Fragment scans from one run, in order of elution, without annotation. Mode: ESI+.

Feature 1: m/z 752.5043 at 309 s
{"mz": [109.0806,146.9514,184.0473,185.2231,271.2099,313.2710,337.0936,337.2410,337.2630,338.0947,338.2917,339.2394,385.8772,437.1830,438.1923,577.5054,695.4541,696.4716], "intensity": [879,949,1099,833,776,868,7929,856,1146,1701,1088,856,879,9999,1736,891,1366,1146]}

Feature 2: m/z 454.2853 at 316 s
{"mz": [81.0300,85.0659,165.0471,173.0065,209.0463,215.1732,216.0449,242.1004,247.1158,257.9486,270.3034,282.2642,297.0776,305.2820,311.1105,313.2596,314.2632,315.2550], "intensity": [1244,1413,1498,1329,1224,1224,1350,1224,1224,1793,1329,4958,1350,1182,1498,9999,1350,2384]}

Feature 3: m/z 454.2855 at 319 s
{"mz": [87.9403,98.0687,98.9462,109.0660,115.0437,134.9749,137.1023,253.1529,257.2212,282.2658,282.2987,284.1724,308.2418,313.2609,314.2614,315.2692,337.0928,351.3181], "intensity": [1589,1780,1694,1504,1059,1123,1462,1440,1102,1313,1229,1398,1610,9999,2627,1208,1822,1208]}

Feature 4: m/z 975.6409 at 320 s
{"mz": [104.0720,227.0987,331.1911,412.2148,464.2328,478.3194,490.7345,496.3342,496.3922,497.3378,498.3459,503.2794,518.3120,519.3180,568.3300,593.2459,692.0742,929.5967], "intensity": [1164,617,494,635,538,811,564,9999,732,4152,811,538,1904,1164,538,520,529,608]}

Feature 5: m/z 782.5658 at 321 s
{"mz": [146.9544,147.9913,168.8027,184.0491,185.0488,186.0871,339.2865,371.1454,424.2527,441.2866,459.2375,518.3197,522.3619,545.1270,599.4981,723.1824,748.4124,782.5736], "intensity": [1087,531,651,9999,608,685,762,505,548,505,736,1113,710,505,557,882,496,1310]}

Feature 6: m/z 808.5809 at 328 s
{"mz": [86.0556,104.0735,124.9707,147.0060,149.0308,155.9172,184.0498,185.0531,207.9747,337.2788,338.2691,350.6549,370.1770,485.2690,544.2499,544.3477,806.5552,808.5764], "intensity": [727,591,493,538,485,493,9999,1532,864,561,493,591,515,690,538,629,584,584]}

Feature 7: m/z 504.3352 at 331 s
{"mz": [97.0610,104.0718,110.0714,123.0837,164.1619,176.9679,177.9731,194.9809,195.0785,210.1977,313.2581,314.2643,327.2558,365.2942,415.2139,443.2450,459.2494,460.2539], "intensity": [1308,1094,1211,1172,1230,2441,1387,2324,1250,1191,9999,1972,1484,3398,1562,1562,1836,1972]}

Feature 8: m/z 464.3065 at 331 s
{"mz": [82.0249,84.0437,95.0433,97.0630,98.9519,129.8747,154.9872,172.1934,172.9927,198.0304,237.2253,292.2834,293.2895,293.3409,310.2964,311.3053,407.1772,464.3022], "intensity": [706,1797,781,682,1277,682,1227,781,967,768,892,9999,3308,929,3420,979,694,1214]}

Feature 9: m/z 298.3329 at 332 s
{"mz": [84.0164,121.0800,139.0455,148.0640,156.1458,158.1634,159.1630,172.0368,184.1827,186.1995,186.2256,187.1982,198.0444,216.0666,219.0372,226.2248,253.1182,298.3312], "intensity": [1300,975,1395,1052,1013,2198,1778,1338,1166,5351,1395,1205,898,956,1109,841,1377,9999]}

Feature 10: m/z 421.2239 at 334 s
{"mz": [120.9356,129.1166,146.9531,148.9604,168.0131,180.9642,203.0217,212.0089,221.0364,222.0356,240.8306,241.1511,242.9177,321.1303,321.1700,363.2143,368.1831,421.2216], "intensity": [1844,1028,6010,1099,922,1099,1543,940,4414,975,1135,1046,958,9999,940,1011,958,9877]}

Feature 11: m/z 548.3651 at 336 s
{"mz": [86.0593,101.0648,104.0723,119.0535,124.9014,149.0329,184.0504,273.1050,321.2301,339.2094,343.2156,374.3577,376.3747,377.1438,395.1476,463.2307,479.7672,548.3644], "intensity": [1605,1041,2981,1146,1111,1217,9999,987,1376,987,1146,1111,1428,1058,1076,1023,1269,2416]}

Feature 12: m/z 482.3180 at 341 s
{"mz": [98.9501,104.0718,109.0713,123.0868,125.0683,155.0372,159.8120,172.9979,184.0520,267.2657,285.2642,295.1790,310.3028,339.1519,339.2773,341.2943,343.2918,463.2227], "intensity": [1406,1670,1933,2285,1582,1428,1692,1494,2043,1516,2724,1538,1999,1714,3361,9999,1560,1604]}

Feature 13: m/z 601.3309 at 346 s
{"mz": [84.0164,106.0142,128.0142,133.0598,140.0438,154.9828,156.0217,175.0569,179.0730,260.1119,285.2633,298.3059,324.2204,337.0930,341.2943,342.2939,343.2992,350.2720], "intensity": [1070,1262,1280,1185,1338,2180,1377,1128,1280,1300,1415,1224,1128,1185,9999,1280,1280,1243]}

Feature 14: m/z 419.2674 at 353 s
{"mz": [129.0598,136.0210,137.1062,144.0176,146.1323,156.0415,157.0266,162.9559,197.0691,229.1227,248.9883,275.2220,293.1294,314.0878,319.0505,320.9852,366.1529,419.2674], "intensity": [1071,613,503,476,476,586,522,595,531,558,549,494,989,476,494,494,485,9999]}

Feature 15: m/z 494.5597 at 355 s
{"mz": [107.0114,115.0457,120.0427,123.0858,156.9641,213.0231,242.2649,263.1825,324.3165,355.3085,378.2526,401.2014,411.3107,441.0022,451.3235,479.2230,491.4065,494.5607], "intensity": [431,593,400,470,685,500,408,454,439,385,516,400,500,400,393,477,400,9999]}

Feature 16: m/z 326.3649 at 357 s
{"mz": [56.9928,85.0677,92.0966,98.0213,109.0638,110.0629,124.0827,148.9869,152.1489,155.9319,158.1595,158.8905,184.1823,186.1984,187.2024,259.7267,310.2970,326.3646], "intensity": [359,399,359,366,453,386,373,499,392,406,359,432,1377,2553,825,346,432,9999]}

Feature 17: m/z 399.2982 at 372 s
{"mz": [91.0198,111.0856,115.0416,124.9705,174.9898,175.0177,175.0490,176.1266,193.0064,194.9897,231.0570,296.2800,311.2808,312.3112,337.1843,352.3549,379.2941,399.2996], "intensity": [769,955,769,757,1067,757,757,633,645,794,1079,732,1761,955,732,992,657,9999]}

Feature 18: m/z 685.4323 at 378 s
{"mz": [155.1512,184.0492,205.0617,223.0455,251.0737,269.0829,270.3036,290.1200,307.1436,309.1344,310.1403,325.1502,326.1592,382.2175,552.3212,608.3852,609.3921,685.4347], "intensity": [1169,1205,1187,1097,4389,1528,1726,1744,1493,1258,1187,2140,1456,1115,2248,1726,2230,9999]}

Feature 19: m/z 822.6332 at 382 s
{"mz": [115.0437,124.9728,146.9532,184.0503,185.0524,561.5153,613.5428,615.5603,754.5228,760.5283,761.5413,762.5552,763.5551,818.6031,819.5957,820.6148,822.6241], "intensity": [310,433,970,9999,884,310,421,448,373,306,903,623,727,354,369,1578,921]}

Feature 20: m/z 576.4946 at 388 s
{"mz": [85.0220,142.0961,184.0476,185.0709,189.9887,197.0412,210.0739,219.1537,220.1606,259.1492,260.1518,298.2960,299.3008,316.3036,317.3236,365.1951,367.1695,576.4923], "intensity": [1092,1243,3183,1243,1092,1167,1243,3352,1996,1883,1280,9999,2844,1130,1299,1074,1036,7475]}

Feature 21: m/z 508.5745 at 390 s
{"mz": [142.9077,184.0504,185.0471,197.0550,237.2098,255.2385,256.2448,258.9138,270.2971,271.3036,272.3337,325.2734,394.4136,419.2474,437.1494,464.5266,506.5461,508.5741], "intensity": [368,460,392,325,362,349,374,331,417,392,325,331,380,466,380,405,374,9999]}

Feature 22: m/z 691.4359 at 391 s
{"mz": [184.0492,184.0782,185.0525,223.0823,251.0710,252.0787,269.0821,270.0919,307.1382,325.1468,370.2077,573.3981,579.3160,629.4628,631.4144,688.4725,689.4760,691.4384], "intensity": [9999,1175,1457,1144,4121,1505,3010,1113,1505,2085,1128,1097,1144,1128,1254,3025,1661,7865]}

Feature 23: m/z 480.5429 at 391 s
{"mz": [135.0880,165.0649,184.9200,229.2189,254.2833,256.2509,256.2831,270.2641,275.7400,284.2896,353.2545,358.0986,369.4354,442.4191,459.3627,465.2314,478.3405,480.5418], "intensity": [500,375,425,294,431,419,375,294,369,363,313,488,319,425,306,388,300,9999]}

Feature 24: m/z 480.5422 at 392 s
{"mz": [84.9908,85.0623,100.0380,101.0230,142.0486,177.0565,242.2631,254.2676,256.9346,260.1310,268.2873,270.3035,286.3180,333.9284,339.2828,345.8064,423.4589,480.5418], "intensity": [589,608,663,571,552,525,516,571,525,534,552,562,571,608,488,543,497,9999]}

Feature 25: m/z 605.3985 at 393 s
{"mz": [93.0325,151.0501,163.1269,165.0294,166.0655,197.0619,207.0432,225.0541,226.0580,292.1099,363.2679,381.1461,433.2492,493.2710,495.2772,545.3739,603.4020,605.4000], "intensity": [969,951,661,652,688,1005,815,4104,978,670,861,1775,797,1150,724,1114,770,9999]}

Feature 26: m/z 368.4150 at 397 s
{"mz": [83.0114,85.0661,96.0411,105.0357,109.0662,138.0696,183.1778,187.1304,188.0590,213.0498,262.1586,270.1600,291.9944,303.2192,311.1390,318.9727,324.3113,368.4141], "intensity": [914,772,875,850,837,734,746,734,798,682,746,914,643,734,656,669,862,9999]}

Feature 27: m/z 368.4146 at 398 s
{"mz": [90.9516,119.0538,130.1288,133.0186,183.1644,226.2460,230.1262,233.0641,235.2180,255.1532,265.7018,281.0345,298.1860,324.3103,324.8866,348.3529,366.6976,368.4137], "intensity": [603,809,647,912,1000,779,632,618,838,941,838,765,926,1897,794,662,632,9999]}

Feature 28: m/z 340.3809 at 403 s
{"mz": [105.0336,160.0483,160.0936,175.0358,207.0790,228.0946,238.2276,240.0785,252.2648,255.1338,258.1021,296.1386,296.3210,297.1231,304.0988,324.3179,325.3022,340.3821], "intensity": [766,529,821,864,738,654,850,627,543,627,585,1211,668,682,641,654,989,9999]}

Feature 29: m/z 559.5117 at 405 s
{"mz": [97.0708,104.0698,123.9855,150.1057,158.9384,174.9911,187.0921,195.1007,221.1135,265.0569,270.2663,283.2615,353.2621,364.2457,448.2589,512.9363,556.4772,559.5117], "intensity": [727,795,704,637,716,614,852,738,591,750,579,670,591,614,670,648,591,9999]}

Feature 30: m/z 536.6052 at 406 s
{"mz": [154.9827,219.9738,243.1595,244.2334,270.2984,281.2796,282.1951,282.2653,283.2695,284.2769,299.2900,308.9752,310.2874,320.2411,413.2772,436.4765,492.5378,536.6075], "intensity": [564,525,572,533,690,1881,533,9999,1363,635,1199,643,572,564,525,878,792,5683]}

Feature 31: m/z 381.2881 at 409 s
{"mz": [79.0126,80.0111,97.0671,105.0317,109.0694,183.0864,224.2141,226.1085,229.0026,242.0451,252.0315,258.1663,280.2851,294.1351,296.1537,326.2931,377.4306,381.2841], "intensity": [4221,3833,3444,3056,9999,3501,2944,3166,2722,2444,2444,2612,3110,3776,3554,2612,3776,6166]}

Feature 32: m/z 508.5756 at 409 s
{"mz": [81.0355,85.0619,102.0551,107.0528,109.0641,111.0438,162.1051,254.2676,256.2497,256.2857,270.3017,273.2372,293.8045,324.9370,382.2942,506.5009,506.5606,508.5752], "intensity": [215,189,218,218,198,195,211,275,445,368,195,195,237,211,234,221,467,9999]}

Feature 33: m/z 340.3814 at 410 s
{"mz": [91.0161,107.0281,156.1485,158.0700,172.0579,196.0853,220.8981,227.8998,229.1410,253.1279,295.1452,296.1409,297.1410,301.2043,311.9918,321.3347,338.3428,340.3818], "intensity": [558,875,963,912,558,633,621,431,837,431,596,1115,875,773,545,773,456,9999]}

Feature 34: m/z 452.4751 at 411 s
{"mz": [83.0077,88.0381,102.0562,114.0668,125.0973,187.0486,200.1818,201.1793,227.2457,228.2110,229.2153,249.2363,256.2452,270.2657,326.6987,350.4059,412.0738,452.4725], "intensity": [303,493,364,359,381,342,504,375,325,1188,381,409,812,353,308,325,342,9999]}

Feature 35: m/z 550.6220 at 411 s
{"mz": [120.0495,140.0389,184.0452,187.1302,212.9567,225.0589,238.0926,265.0537,270.2872,302.1916,339.1804,376.2146,377.2110,431.2137,489.3184,534.5519,548.3672,550.6237], "intensity": [702,560,560,825,662,560,590,621,590,560,611,804,631,702,1242,743,631,9999]}

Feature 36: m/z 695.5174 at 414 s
{"mz": [184.0493,228.1187,229.1033,230.1329,246.1329,256.1162,274.1288,275.1280,292.1367,293.1446,302.1242,320.1361,320.1817,321.1388,358.1927,376.2002,394.2151,395.2221], "intensity": [940,1356,523,654,666,1600,1636,1350,1142,1160,2136,9999,970,2910,571,1160,940,511]}

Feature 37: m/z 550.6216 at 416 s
{"mz": [73.0037,138.0625,167.0508,210.1287,219.1521,241.1117,246.2230,284.2832,296.2424,298.3323,304.2099,443.0637,443.2771,463.0946,464.3789,534.5620,548.6005,550.6232], "intensity": [734,598,703,1028,640,661,640,598,1059,1133,588,588,598,756,608,1144,1448,9999]}

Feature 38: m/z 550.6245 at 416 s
{"mz": [85.0624,108.0592,133.0781,146.0507,183.0381,184.0399,233.2187,268.2766,270.2873,283.2651,298.0656,298.3341,372.2152,444.5379,534.5486,535.5590,548.6037,550.6215], "intensity": [514,548,539,498,498,648,539,879,846,606,514,630,498,498,564,489,854,9999]}

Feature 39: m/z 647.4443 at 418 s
{"mz": [133.0345,155.0744,177.0699,193.0816,216.8477,254.0725,262.0941,264.2524,265.2573,266.2593,281.1277,282.2646,423.1941,522.5943,535.3190,537.3296,612.5974,647.4479], "intensity": [733,600,792,567,608,583,575,4108,1075,567,558,1308,1258,650,1166,550,666,9999]}

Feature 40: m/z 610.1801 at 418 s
{"mz": [121.0339,149.0140,174.1012,178.1112,202.1006,204.1162,205.1188,248.1091,276.1078,277.1094,284.9944,294.1170,299.0454,313.2562,350.1844,355.0608,356.0623,502.3150], "intensity": [1053,1354,968,1438,1184,4587,1880,1053,9999,1382,996,1147,1588,1128,1428,1730,1296,1015]}

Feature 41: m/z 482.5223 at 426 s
{"mz": [88.0355,120.0538,191.0040,211.1154,230.2254,241.0159,241.0776,247.1096,254.2694,255.2688,256.2443,257.2499,258.2690,318.7984,403.3192,464.5204,480.5392,482.5214], "intensity": [1148,1273,1337,1294,1148,1169,1252,1399,2380,1294,1899,1440,1357,1232,1357,2234,9999,7265]}

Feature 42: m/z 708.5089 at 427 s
{"mz": [184.0497,185.0522,186.0573,233.1638,439.1938,495.2572,496.2572,551.3220,552.3282,553.3270,607.3879,607.4744,608.3921,609.3856,663.4514,664.4491,665.4561,706.5433], "intensity": [9999,712,738,552,507,2284,1251,3693,1892,1026,4682,577,1841,1719,4753,2964,1372,654]}

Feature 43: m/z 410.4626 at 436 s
{"mz": [96.9946,109.0689,119.0169,134.9750,174.0378,176.0475,186.2001,214.1365,236.1152,264.1614,274.1153,301.1215,335.2052,353.2140,358.0465,367.4059,407.9039,410.4597], "intensity": [432,614,591,727,591,659,1159,534,818,591,625,557,648,523,523,534,420,9999]}

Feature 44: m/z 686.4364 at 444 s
{"mz": [110.0276,125.0527,184.0525,184.0855,200.0977,231.7906,275.0175,355.0766,357.0644,359.0151,364.8697,429.0743,430.0695,517.3354,553.3353,577.7191,609.3854,686.4354], "intensity": [544,491,1675,491,588,517,526,509,1061,693,500,614,500,526,728,491,675,9999]}

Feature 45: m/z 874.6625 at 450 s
{"mz": [97.0669,146.9530,184.0501,184.0821,185.0532,283.9778,327.8744,337.0922,503.3239,545.4564,746.6023,806.5606,807.5564,808.5777,813.5786,815.5889,872.6349,874.6546], "intensity": [1286,1302,9999,1172,1091,1872,1108,1286,1042,1091,1841,1205,1238,3110,1221,1302,1091,1628]}

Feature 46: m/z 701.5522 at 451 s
{"mz": [158.9407,169.1387,184.0497,185.0545,185.0726,252.2549,264.2476,265.2519,300.2971,334.8154,337.2602,338.2651,339.2780,340.2784,364.2468,559.5118,561.5282,683.5710], "intensity": [362,409,9999,719,472,503,1044,409,341,352,1642,346,1285,577,441,593,388,451]}

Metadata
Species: Homo sapiens
Instrument: maXis
Study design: Cross-sectional and some longitudinal sputum samples from adult patients were profiled by untargeted LC-MS/MS to relate sputum metabolome to disease severity and microbiome. Samples were extracted with ethyl acetate/methanol and with ethanol.
Preparation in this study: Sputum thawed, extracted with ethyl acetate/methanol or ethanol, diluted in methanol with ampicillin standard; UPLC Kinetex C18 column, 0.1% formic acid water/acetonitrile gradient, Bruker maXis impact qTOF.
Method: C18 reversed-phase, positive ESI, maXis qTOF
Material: sputum
Study: Cross Sectional CF Sputum Samples
Keywords: cystic fibrosis, sputum
